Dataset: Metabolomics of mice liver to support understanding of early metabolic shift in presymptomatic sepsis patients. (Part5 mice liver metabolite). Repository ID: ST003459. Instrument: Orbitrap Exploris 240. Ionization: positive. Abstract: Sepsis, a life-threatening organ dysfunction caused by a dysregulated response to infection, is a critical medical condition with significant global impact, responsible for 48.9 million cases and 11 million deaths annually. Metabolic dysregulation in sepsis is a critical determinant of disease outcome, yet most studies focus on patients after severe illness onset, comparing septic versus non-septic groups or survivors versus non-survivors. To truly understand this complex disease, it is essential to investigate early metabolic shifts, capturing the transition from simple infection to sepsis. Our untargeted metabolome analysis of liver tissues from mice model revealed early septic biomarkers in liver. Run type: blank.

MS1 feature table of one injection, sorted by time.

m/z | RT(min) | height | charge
195.138 | 7.79 | 3.9e5 | -
787.604 | 7.79 | 2.8e5 | -
217.143 | 7.80 | 2.6e5 | -
123.080 | 7.80 | 2.3e5 | -
177.127 | 7.80 | 2.0e5 | -
269.175 | 7.81 | 1.9e5 | -
231.159 | 7.81 | 1.7e5 | -
271.190 | 7.81 | 1.6e5 | -
191.164 | 7.82 | 4.0e5 | -
260.222 | 7.84 | 2.7e5 | -
201.149 | 7.85 | 3.2e5 | -
183.138 | 7.85 | 2.9e5 | -
391.209 | 7.85 | 2.5e5 | -
288.225 | 7.85 | 1.2e5 | -
237.146 | 7.86 | 4.0e5 | -
137.132 | 7.86 | 3.5e5 | -
197.154 | 7.86 | 3.2e5 | -
100.076 | 7.86 | 2.7e5 | -
99.044 | 7.86 | 1.7e5 | -
102.091 | 7.87 | 3.3e5 | -
185.154 | 7.87 | 1.9e5 | -
153.127 | 7.87 | 1.4e5 | -
186.149 | 7.87 | 1.3e5 | -
100.112 | 7.87 | 1.2e5 | -
811.604 | 7.88 | 3.9e5 | -
450.824 | 7.88 | 1.8e5 | -
281.174 | 7.88 | 1.7e5 | -
123.092 | 7.88 | 1.3e5 | -
172.153 | 7.88 | 1.2e5 | -
244.206 | 7.90 | 3.7e5 | -
207.174 | 7.90 | 1.7e5 | -
313.143 | 7.90 | 1.7e5 | -
198.185 | 7.90 | 1.4e5 | -
203.081 | 7.90 | 1.3e5 | -
223.117 | 7.91 | 2.1e5 | -
173.117 | 7.91 | 1.3e5 | -
308.185 | 7.92 | 3.9e5 | -
210.185 | 7.93 | 2.2e5 | -
179.143 | 7.93 | 1.9e5 | -
173.078 | 7.93 | 1.5e5 | -
88.112 | 7.93 | 1.0e5 | -
125.096 | 7.96 | 1.1e5 | -
396.274 | 7.97 | 3.5e5 | -
163.075 | 7.97 | 1.6e5 | -
283.190 | 7.97 | 1.4e5 | -
241.180 | 7.97 | 1.1e5 | -
255.195 | 7.97 | 1.1e5 | -
205.159 | 7.98 | 2.9e5 | -
340.348 | 7.98 | 2.7e5 | -
311.185 | 7.98 | 2.4e5 | -
187.148 | 7.99 | 3.0e5 | -
203.175 | 7.99 | 2.7e5 | -
382.298 | 7.99 | 1.7e5 | -
449.299 | 7.99 | 1.6e5 | -
427.317 | 8.00 | 3.4e5 | -
223.169 | 8.00 | 2.7e5 | -
213.149 | 8.01 | 3.1e5 | -
307.188 | 8.01 | 2.2e5 | -
213.185 | 8.01 | 2.1e5 | -
333.300 | 8.01 | 1.6e5 | -
227.128 | 8.01 | 1.3e5 | -
285.206 | 8.02 | 3.3e5 | -
297.242 | 8.02 | 3.0e5 | -
339.214 | 8.02 | 2.4e5 | -
241.143 | 8.02 | 2.0e5 | -
281.247 | 8.02 | 1.5e5 | -
153.091 | 8.02 | 1.5e5 | -
476.307 | 8.02 | 1.0e5 | -
446.239 | 8.03 | 4.1e5 | -
355.246 | 8.03 | 3.2e5 | -
269.174 | 8.03 | 2.0e5 | -
216.196 | 8.03 | 2.0e5 | -
279.232 | 8.03 | 1.9e5 | -
168.919 | 8.03 | 1.1e5 | -
198.185 | 8.04 | 2.8e5 | -
287.233 | 8.04 | 1.8e5 | -
179.107 | 8.04 | 1.2e5 | -
203.081 | 8.05 | 1.3e5 | -
288.922 | 8.05 | 1.2e5 | -
384.275 | 8.07 | 3.1e5 | -
244.263 | 8.07 | 2.2e5 | -
90.091 | 8.07 | 1.3e5 | -
125.096 | 8.07 | 1.0e5 | -
319.175 | 8.08 | 3.5e5 | -
210.185 | 8.08 | 2.6e5 | -
87.077 | 8.08 | 2.3e5 | -
217.107 | 8.08 | 2.3e5 | -
215.164 | 8.08 | 1.6e5 | -
136.022 | 8.08 | 1.6e5 | -
158.096 | 8.08 | 1.1e5 | -
247.227 | 8.08 | 1.0e5 | -
184.170 | 8.09 | 4.0e5 | -
369.384 | 8.09 | 4.0e5 | -
173.154 | 8.09 | 3.5e5 | -
271.188 | 8.09 | 2.7e5 | -
115.112 | 8.09 | 1.9e5 | -
117.091 | 8.09 | 1.5e5 | -
325.199 | 8.09 | 1.2e5 | -
121.101 | 8.09 | 1.1e5 | -
272.222 | 8.10 | 3.6e5 | -
